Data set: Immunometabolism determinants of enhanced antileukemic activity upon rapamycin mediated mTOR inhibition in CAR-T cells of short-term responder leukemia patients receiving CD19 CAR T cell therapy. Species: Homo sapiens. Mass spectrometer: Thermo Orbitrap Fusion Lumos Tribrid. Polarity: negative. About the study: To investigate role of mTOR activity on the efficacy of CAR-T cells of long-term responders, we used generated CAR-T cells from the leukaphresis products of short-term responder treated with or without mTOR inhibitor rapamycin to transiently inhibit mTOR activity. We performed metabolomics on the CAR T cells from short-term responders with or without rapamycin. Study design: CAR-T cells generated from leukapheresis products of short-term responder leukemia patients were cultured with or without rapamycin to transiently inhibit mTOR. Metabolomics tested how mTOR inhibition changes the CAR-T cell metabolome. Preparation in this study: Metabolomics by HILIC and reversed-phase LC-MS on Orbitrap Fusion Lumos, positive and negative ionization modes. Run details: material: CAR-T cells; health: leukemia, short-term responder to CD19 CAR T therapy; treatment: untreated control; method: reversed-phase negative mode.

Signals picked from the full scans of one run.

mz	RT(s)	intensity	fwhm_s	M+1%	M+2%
603.0277	839	2.5e5	33	-	-
552.9916	839	1.8e5	4	-	-
631.0201	840	2.7e5	21	-	-
539.0146	840	4.6e5	62	-	-
567.0073	840	4.3e5	54	-	-
559.0015	840	3.2e5	69	-	-
581.0437	840	3.1e5	57	-	-
572.9979	840	2.7e5	66	-	-
637.0109	840	2.7e5	6	-	-
591.0079	840	2.3e5	34	-	-
581.0236	841	4.1e5	55	-	-
277.1443	841	3.2e5	3	-	-
536.9985	841	2.6e5	56	-	-
426.9829	841	2.6e5	34	-	-
562.9947	841	2.5e5	39	-	-
472.9854	841	2.0e5	11	-	-
657.0560	841	1.9e5	5	-	-
503.0517	841	1.8e5	3	-	-
271.2277	842	5.0e5	10	-	-
502.9952	842	4.7e5	52	-	-
545.0427	842	3.7e5	52	-	-
560.9981	842	2.5e5	25	-	-
605.0435	842	2.4e5	6	-	-
707.0515	842	2.1e5	16	-	-
595.0011	842	2.0e5	11	-	-
176.9978	842	1.9e5	9	-	-
621.0174	842	1.8e5	7	-	-
283.1913	842	4.0e5	4	-	-
571.0208	842	3.8e5	69	-	-
583.0204	842	2.4e5	29	-	-
569.0040	842	2.4e5	7	-	-
593.0240	843	3.3e5	41	-	-
529.0672	843	2.4e5	30	-	-
530.9889	843	2.0e5	5	-	-
487.0016	843	4.8e5	66	-	-
583.0012	843	3.3e5	60	-	-
585.0371	843	2.8e5	8	-	-
725.0421	844	2.8e5	13	-	-
647.0515	844	2.2e5	14	-	-
257.0030	844	1.7e5	6	-	-
285.2070	844	6.5e5	6	-	-
216.8537	844	2.6e5	101	-	-
402.9832	844	1.9e5	6	-	-
547.0396	844	1.8e5	4	-	-
599.0139	845	3.4e5	44	-	-
299.2229	845	2.6e5	4	-	-
715.0388	845	2.0e5	7	-	-
508.9852	845	1.8e5	3	-	-
151.0708	846	2.2e5	49	-	-
663.0259	846	2.1e5	6	-	-
340.9851	846	2.0e5	20	-	-
675.0460	846	2.0e5	4	-	-
679.0210	847	3.0e5	32	-	-
683.0326	847	2.9e5	24	-	-
665.0423	847	2.9e5	59	-	-
711.0264	847	2.9e5	8	-	-
637.0106	847	2.7e5	20	-	-
460.9862	847	2.0e5	4	-	-
551.0144	847	3.6e5	69	-	-
641.0241	847	2.8e5	17	-	-
132.9916	847	1.8e5	6	-	-
671.0346	848	2.3e5	6	-	-
690.3264	848	4.2e5	4	-	-
609.0373	848	2.7e5	8	-	-
131.0350	848	1.8e5	9	-	-
194.9883	848	1.8e5	10	-	-
497.0421	848	1.6e5	3	-	-
647.0516	849	2.4e5	3	-	-
176.9979	849	1.9e5	7	-	-
749.5749	849	1.8e5	7	-	-
118.9268	850	3.4e5	94	-	-
579.0075	850	3.3e5	52	-	-
826.5601	851	6.2e5	73	62	-
383.2802	851	5.5e5	7	-	-
611.0138	851	2.9e5	18	-	-
269.2121	851	2.7e5	12	-	-
605.0044	851	2.5e5	55	-	-
597.0554	851	2.3e5	7	-	-
631.0409	851	2.3e5	7	-	-
560.9978	851	2.3e5	26	-	-
257.0032	851	1.8e5	7	-	-
569.0040	852	2.8e5	28	-	-
777.5481	852	2.3e5	54	-	-
270.9812	852	1.8e5	8	-	-
297.1531	853	6.4e5	34	-	-
593.0042	853	2.3e5	13	-	-
575.0530	853	2.0e5	6	-	-
288.9410	853	6.6e5	5	-	-
587.0343	853	2.6e5	63	-	-
290.9381	853	2.4e5	3	-	-
229.0093	853	1.9e5	6	-	-
528.9919	854	2.2e5	46	-	-
625.0501	854	2.1e5	19	-	-
206.9884	854	2.0e5	9	-	-
635.0143	854	2.0e5	6	-	-
579.0644	854	1.8e5	4	-	-
171.0663	854	1.7e5	7	-	-
223.0284	855	4.4e5	12	-	-
609.0374	855	2.2e5	4	-	-
697.0478	855	2.1e5	8	-	-
577.0494	856	1.9e5	7	-	-
241.1083	856	1.6e5	4	-	-
355.2854	857	3.6e5	8	-	-
516.9924	857	2.5e5	74	-	-
448.9863	857	1.9e5	4	-	-
621.0374	857	1.8e5	4	-	-
617.0245	858	3.1e5	68	-	-
613.0108	858	2.4e5	5	-	-
508.9852	858	1.9e5	10	-	-
130.9925	858	1.8e5	8	-	-
495.0457	858	1.8e5	11	-	-
421.0296	858	1.6e5	3	-	-
331.0198	858	2.0e5	6	-	-
258.9813	858	1.6e5	5	-	-
235.9261	858	1.6e5	5	-	-
118.9267	859	3.2e5	8	-	-
595.0012	859	2.1e5	9	-	-
802.5601	860	4.5e5	88	-	-
647.0151	860	3.3e5	53	-	-
548.9985	860	2.9e5	72	-	-
675.0462	860	2.5e5	29	-	-
611.0134	860	2.3e5	6	-	-
470.9889	860	2.0e5	10	-	-
589.0111	860	2.9e5	49	-	-
609.0373	860	2.2e5	7	-	-
389.0226	860	1.9e5	7	-	-
502.2939	861	3.9e5	5	-	-
575.0528	861	2.2e5	4	-	-
328.9038	861	1.6e5	4	-	-
297.2437	862	5.7e5	7	-	-
371.2802	862	4.4e5	7	-	-
609.0173	862	2.0e5	23	-	-
353.2698	863	3.2e5	9	-	-
552.9917	863	1.9e5	14	-	-
375.0259	863	1.6e5	5	-	-
132.9916	864	1.6e5	7	-	-
855.5940	864	2.1e5	45	-	-
749.5749	864	1.8e5	19	-	-
852.5749	865	5.1e5	89	54	-
588.3309	865	3.5e5	6	-	-
118.9268	865	3.5e5	9	-	-
701.0241	865	2.3e5	5	-	-
856.6047	865	2.3e5	45	-	-
623.0143	865	2.2e5	7	-	-
647.0509	865	1.9e5	5	-	-
277.0093	865	1.7e5	5	-	-
828.5741	866	3.5e5	84	-	-
803.5638	866	2.2e5	57	-	-
593.0047	866	2.2e5	33	-	-
854.5897	866	4.3e5	84	-	-
146.9386	866	3.3e5	69	-	-
129.9363	866	2.8e5	54	-	-
711.0271	866	2.5e5	50	-	-
687.5448	866	2.1e5	19	-	-
593.0244	866	2.1e5	18	-	-
621.0374	866	2.0e5	17	-	-
518.9890	866	1.8e5	10	-	-
343.1401	867	2.8e5	67	-	-
637.0109	867	2.4e5	36	-	-
173.0031	867	2.0e5	8	-	-
565.0301	867	1.9e5	8	-	-
391.0205	867	1.7e5	18	-	-
525.0552	867	1.6e5	5	-	-
805.5794	868	5.0e5	84	-	-
776.5448	868	4.5e5	93	-	-
725.0422	868	2.2e5	15	-	-
341.2697	868	3.8e5	5	-	-
597.0555	868	2.0e5	27	-	-
506.9891	868	1.5e5	5	-	-
554.2886	869	5.7e5	4	-	-
311.2230	869	2.4e5	11	-	-
562.9947	869	1.6e5	5	-	-
649.0316	870	2.1e5	12	-	-
194.9058	870	1.8e5	30	-	-
282.9812	870	1.7e5	6	-	-
595.0012	871	1.5e5	4	-	-
502.2941	872	2.2e5	5	-	-
416.3385	872	2.1e5	3	-	-
345.1555	872	1.8e5	31	-	-
411.3121	872	1.8e5	9	-	-
679.0568	872	1.8e5	8	-	-
550.9950	873	1.9e5	11	-	-
221.0041	873	1.4e5	5	-	-
190.9285	874	5.5e5	59	-	-
573.0371	874	1.9e5	4	-	-
277.0095	874	1.7e5	4	-	-
327.0251	874	1.4e5	7	-	-
850.5599	874	3.5e5	85	-	-
588.3314	874	1.7e5	3	-	-
165.0409	875	5.5e5	4	-	-
173.9262	875	3.8e5	60	-	-
571.0401	875	2.0e5	9	-	-
743.0322	875	1.8e5	3	-	-
260.9162	875	1.8e5	10	-	-
725.0426	875	1.8e5	8	-	-
609.0377	875	1.8e5	7	-	-
623.0149	875	1.9e5	7	-	-
155.0714	875	1.6e5	6	-	-
269.2121	876	1.7e5	11	-	-
647.0516	876	1.5e5	3	-	-
824.5450	877	2.8e5	58	-	-
412.9868	877	1.7e5	8	-	-
518.9894	877	1.4e5	6	-	-
478.2941	878	7.4e5	5	26	-
369.3010	878	2.1e5	5	-	-
146.9233	878	4.5e5	113	-	-
623.0339	878	1.9e5	7	-	-
441.0366	878	1.8e5	12	-	-
571.0014	878	1.7e5	8	-	-
395.0331	878	1.6e5	14	-	-
537.0375	878	1.4e5	7	-	-
192.9894	879	1.8e5	5	-	-
212.9978	879	1.7e5	11	-	-
388.9861	879	1.7e5	13	-	-
285.0163	879	1.6e5	3	-	-
299.2593	879	6.6e5	5	-	-
715.0378	879	1.8e5	8	-	-
770.5705	880	2.9e5	70	-	-
192.9288	881	6.5e5	120	-	-
367.2853	881	6.2e5	6	-	-
579.0078	881	1.8e5	5	-	-
525.0556	881	1.7e5	8	-	-
243.0059	881	1.6e5	5	-	-
625.0501	881	1.6e5	10	-	-
503.0341	881	1.5e5	4	-	-
639.0280	882	1.9e5	8	-	-
118.9264	882	2.9e5	3	-	-
355.2854	882	2.9e5	21	-	-
482.9896	882	1.8e5	6	-	-
613.0305	882	1.7e5	3	-	-
194.9243	883	2.9e5	88	-	-
311.2230	883	2.3e5	7	-	-
373.1868	883	1.5e5	7	-	-
285.1260	883	2.8e5	23	-	-
516.9926	883	2.2e5	15	-	-
306.9825	883	1.6e5	8	-	-
571.0405	884	1.6e5	7	-	-
613.0114	884	1.6e5	8	-	-
315.2542	884	1.6e5	3	-	-
589.0118	884	1.9e5	13	-	-
297.2436	885	3.7e5	12	-	-
571.0019	885	1.9e5	4	-	-
102.9335	885	1.8e5	21	-	-
475.0401	885	1.4e5	3	-	-
313.2387	885	4.0e5	6	-	-
443.0336	885	1.8e5	8	-	-
537.0377	885	1.7e5	3	-	-
391.1974	887	1.8e5	27	-	-
697.0477	887	1.7e5	11	-	-
328.9860	887	1.5e5	6	-	-
118.9266	888	3.4e5	6	-	-
743.0334	888	2.3e5	6	-	-
683.0325	888	2.1e5	12	-	-
609.0171	888	2.0e5	6	-	-
613.0302	888	1.8e5	4	-	-
745.5573	889	4.9e5	80	-	-
478.2941	889	2.7e5	4	-	-
441.0365	889	1.6e5	9	-	-
403.1974	889	1.4e5	9	-	-
748.5284	889	3.1e5	35	-	-
257.1758	889	2.1e5	4	-	-
639.0283	889	1.8e5	5	-	-
388.9861	889	1.8e5	7	-	-
315.1451	889	1.7e5	11	-	-
260.9161	889	1.7e5	7	-	-
148.9188	890	2.2e5	46	-	-
285.0164	890	1.8e5	11	-	-
521.0434	890	1.6e5	9	-	-
747.0437	890	1.6e5	5	-	-
593.0246	890	1.4e5	6	-	-
575.0531	892	1.9e5	10	-	-
299.1502	892	1.6e5	5	-	-
425.3277	892	4.1e5	9	-	-
757.0474	892	1.9e5	11	-	-
523.0400	892	1.9e5	13	-	-
333.1557	892	1.8e5	36	-	-
381.3009	893	1.5e5	3	-	-
749.5319	894	1.4e5	6	-	-
171.0074	895	1.5e5	8	-	-
317.1608	895	2.1e5	43	-	-
151.0708	895	1.9e5	19	-	-
223.0284	896	6.4e5	9	-	-
556.3044	896	4.2e5	4	-	-
239.0597	896	3.7e5	9	-	-
297.0471	896	2.4e5	2	-	-
313.2387	896	1.5e5	7	-	-
186.9988	897	2.0e5	20	-	-
297.0168	897	1.7e5	4	-	-
470.9892	897	1.6e5	8	-	-
200.9980	897	1.4e5	4	-	-
647.0516	897	2.0e5	16	-	-
233.0042	897	1.6e5	3	-	-
603.0088	898	1.8e5	4	-	-
743.0330	898	1.7e5	6	-	-
257.1394	898	1.6e5	3	-	-
475.3214	899	2.8e5	3	-	-
551.0148	899	2.1e5	6	-	-
341.2697	899	1.7e5	3	-	-
309.0163	899	1.5e5	5	-	-
506.2887	900	3.2e5	4	-	-
397.3325	901	3.5e5	8	-	-
269.2121	901	1.9e5	3	-	-
159.0074	901	1.4e5	4	-	-
422.9902	901	2.1e5	33	-	-
725.0417	901	2.1e5	23	-	-
525.0554	901	1.9e5	5	-	-
547.0018	901	1.9e5	4	-	-
373.1866	901	1.8e5	5	-	-
328.9859	901	1.7e5	12	-	-
757.0472	901	1.7e5	6	-	-
164.9969	901	1.7e5	8	-	-
571.0018	901	1.6e5	5	-	-
127.0012	901	1.6e5	3	-	-
515.0334	901	1.6e5	9	-	-
118.9264	902	3.1e5	6	-	-
625.0497	902	1.8e5	5	-	-
266.1512	902	1.8e5	48	-	-
388.9861	902	1.8e5	12	-	-
518.9893	902	1.7e5	3	-	-
275.0123	902	1.6e5	3	-	-
591.0092	902	1.6e5	4	-	-
413.3277	902	5.3e5	7	-	-
243.0060	902	1.8e5	13	-	-
575.0529	902	1.6e5	3	-	-
395.3167	903	3.3e5	11	-	-
367.1977	903	3.2e5	53	-	-
251.0958	903	2.1e5	17	-	-
492.9928	903	1.7e5	14	-	-
224.9978	903	1.6e5	6	-	-
541.0500	903	1.5e5	5	-	-
208.9843	903	1.5e5	4	-	-
495.4420	904	4.7e5	13	35	-
233.0042	904	2.1e5	7	-	-
271.1186	904	2.1e5	21	-	-
571.0405	904	2.0e5	14	-	-
575.0344	904	1.8e5	4	-	-
433.0299	904	1.9e5	38	-	-
526.9960	904	1.8e5	14	-	-
443.0335	904	1.6e5	15	-	-
155.0714	904	1.6e5	11	-	-
523.0400	905	2.2e5	8	-	-
605.0050	905	1.8e5	4	-	-
613.0122	905	1.8e5	6	-	-
537.0379	906	1.6e5	5	-	-
271.2277	907	6.0e5	5	-	-
118.9268	907	3.1e5	10	-	-
550.9953	907	2.3e5	41	-	-
559.0022	907	1.8e5	8	-	-
383.3166	908	4.8e5	5	-	-
609.0175	908	1.9e5	5	-	-
257.1030	908	1.9e5	45	-	-
441.0365	908	1.9e5	10	-	-
315.1451	908	1.6e5	11	-	-
573.0373	908	1.6e5	7	-	-
757.0473	908	2.0e5	5	-	-
575.0530	908	1.8e5	6	-	-
475.0398	908	1.5e5	5	-	-
639.0285	910	1.6e5	3	-	-
297.0167	910	1.5e5	6	-	-
159.0074	910	1.7e5	3	-	-
506.9894	910	1.7e5	6	-	-
715.0379	911	2.2e5	20	-	-
538.9959	911	2.0e5	17	-	-
239.0597	911	6.7e5	4	-	-
149.0096	911	3.4e5	7	-	-
243.1601	911	2.1e5	66	-	-
581.0441	911	1.9e5	6	-	-
729.1779	912	3.5e5	8	69	63
675.0457	912	2.4e5	28	-	-
669.0175	912	1.7e5	11	-	-
165.0409	912	7.3e5	7	-	-
313.0786	912	1.8e5	3	-	-
605.0260	912	1.7e5	4	-	-
548.9992	913	2.0e5	2	-	-
553.0312	914	1.8e5	6	-	-
388.9862	914	1.8e5	6	-	-
599.0353	915	2.6e5	17	-	-
613.0121	915	1.9e5	6	-	-
317.1608	915	1.8e5	19	-	-
423.0272	915	1.8e5	10	-	-
655.4220	916	4.1e5	3	-	-
187.0976	916	2.0e5	50	-	-
261.0158	916	1.7e5	4	-	-
241.1082	917	2.1e5	51	-	-
470.9891	917	2.0e5	5	-	-
701.0235	917	1.9e5	6	-	-
575.0345	917	1.8e5	6	-	-
402.9842	917	1.7e5	4	-	-
315.1450	917	1.7e5	7	-	-
353.3061	917	2.3e5	3	-	-
627.0287	917	2.1e5	6	-	-
571.0406	917	2.0e5	7	-	-
165.0194	917	1.8e5	7	-	-
689.0254	918	1.9e5	4	-	-
391.1973	918	1.8e5	6	-	-
515.0335	918	1.7e5	8	-	-
671.2678	919	2.3e5	2	-	-
441.0365	919	2.2e5	14	-	-
395.0330	919	2.1e5	29	-	-
757.0474	919	2.1e5	4	-	-
